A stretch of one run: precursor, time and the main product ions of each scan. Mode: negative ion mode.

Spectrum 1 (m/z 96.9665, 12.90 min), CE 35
79.9571:65 78.9588:100

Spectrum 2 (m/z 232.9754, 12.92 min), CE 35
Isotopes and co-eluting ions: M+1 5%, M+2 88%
214.9136:2 154.9471:5 96.9694:10 96.9598:15 78.9588:9 59.0136:100

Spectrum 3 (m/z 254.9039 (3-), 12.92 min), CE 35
236.9025:64 236.8922:34 218.8917:9 194.9373:51 194.9277:19 173.1040:10 156.9360:62 131.0823:14 96.9598:30 78.9588:100

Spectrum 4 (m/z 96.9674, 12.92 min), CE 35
79.9570:47 78.9588:100

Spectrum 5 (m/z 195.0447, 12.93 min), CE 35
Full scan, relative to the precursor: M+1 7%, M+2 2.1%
114.0272:41 113.0210:59 112.0147:23 96.9692:57 96.9598:100 89.0543:17 89.0210:71 88.0480:37 88.0148:35 78.9588:54

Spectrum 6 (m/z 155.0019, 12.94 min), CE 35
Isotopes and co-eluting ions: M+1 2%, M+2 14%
78.9588:4 59.0136:100

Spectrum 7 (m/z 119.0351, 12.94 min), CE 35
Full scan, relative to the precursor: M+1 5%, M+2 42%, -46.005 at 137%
59.0136:100

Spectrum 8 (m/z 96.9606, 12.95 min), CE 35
96.9598:41 79.9570:24 78.9588:100

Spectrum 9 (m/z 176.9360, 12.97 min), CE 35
158.9249:2 78.9588:100 59.0135:3

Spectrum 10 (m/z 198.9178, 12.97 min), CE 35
78.9588:100 59.0135:3

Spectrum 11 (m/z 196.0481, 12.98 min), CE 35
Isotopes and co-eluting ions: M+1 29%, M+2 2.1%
115.0306:72 114.0243:100 113.0180:38 90.0577:24 90.0244:79 89.0514:53 89.0211:91 89.0181:46 88.0480:24 88.0148:36

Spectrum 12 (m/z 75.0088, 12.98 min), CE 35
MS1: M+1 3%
75.0085:100 70.5763:6 64.5342:6 62.7488:6 58.4879:5 51.1038:5 44.2893:5

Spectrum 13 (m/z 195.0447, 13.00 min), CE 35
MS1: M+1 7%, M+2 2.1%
114.0273:56 113.0210:79 112.0148:32 96.9693:89 96.9599:28 89.0543:24 89.0210:100 88.0481:51 88.0148:47 78.9588:82

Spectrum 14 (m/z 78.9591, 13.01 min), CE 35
78.9588:100 62.9639:5

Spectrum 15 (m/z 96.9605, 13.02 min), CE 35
96.9598:23 79.9570:13 78.9588:100

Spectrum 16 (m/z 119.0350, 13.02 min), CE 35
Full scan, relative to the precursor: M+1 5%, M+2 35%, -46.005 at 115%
59.0136:100

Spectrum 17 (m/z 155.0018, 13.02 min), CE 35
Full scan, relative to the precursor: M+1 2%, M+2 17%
78.9588:3 59.0136:100

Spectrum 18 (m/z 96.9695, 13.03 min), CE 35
96.9693:6 79.9570:13 78.9588:100

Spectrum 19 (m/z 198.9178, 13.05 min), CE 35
78.9588:100 59.0136:2

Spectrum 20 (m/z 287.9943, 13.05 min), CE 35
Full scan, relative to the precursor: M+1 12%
143.9517:3 78.9588:4 59.0136:100

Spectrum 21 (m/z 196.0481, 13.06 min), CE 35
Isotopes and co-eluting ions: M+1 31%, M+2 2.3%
115.0306:74 114.0244:100 113.0181:34 90.0577:19 90.0244:73 89.0514:47 89.0211:70 89.0181:35 88.0481:25 88.0148:37

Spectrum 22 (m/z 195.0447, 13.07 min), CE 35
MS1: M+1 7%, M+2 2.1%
114.0273:58 113.0210:84 112.0148:35 96.9693:69 89.0543:23 89.0210:100 88.0481:51 88.0148:47 78.9588:67 60.0531:20

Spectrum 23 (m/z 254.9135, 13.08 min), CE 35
236.9022:4 194.9372:8 156.9360:10 96.9693:5 78.9588:100

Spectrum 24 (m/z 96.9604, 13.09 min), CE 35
96.9598:18 79.9570:10 78.9588:100

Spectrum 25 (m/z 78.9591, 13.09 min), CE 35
78.9588:100 62.9639:5 61.0178:1

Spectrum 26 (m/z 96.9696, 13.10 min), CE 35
96.9693:7 79.9570:9 78.9588:100

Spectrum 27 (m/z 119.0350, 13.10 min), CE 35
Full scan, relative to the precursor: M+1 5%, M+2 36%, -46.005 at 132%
59.0136:100

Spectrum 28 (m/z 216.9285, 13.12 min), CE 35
174.9921:8 96.9693:68 96.9598:13 78.9588:63 59.0136:100

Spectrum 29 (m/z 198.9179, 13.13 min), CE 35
78.9587:100 59.0135:3

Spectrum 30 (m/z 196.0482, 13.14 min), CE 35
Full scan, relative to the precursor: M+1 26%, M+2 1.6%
115.0306:58 114.0243:100 113.0181:32 90.0577:22 90.0244:70 89.0514:43 89.0211:71 89.0182:31 88.0480:29 88.0147:35

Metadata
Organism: Homo sapiens
MS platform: Thermo Orbitrap Fusion Lumos Tribrid
Preparation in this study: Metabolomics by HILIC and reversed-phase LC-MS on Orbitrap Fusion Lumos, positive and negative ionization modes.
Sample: treatment: untreated control; method: HILIC negative mode; material: CAR-T cells; health: leukemia, short-term responder to CD19 CAR T therapy; outcome: Short term responders
Project: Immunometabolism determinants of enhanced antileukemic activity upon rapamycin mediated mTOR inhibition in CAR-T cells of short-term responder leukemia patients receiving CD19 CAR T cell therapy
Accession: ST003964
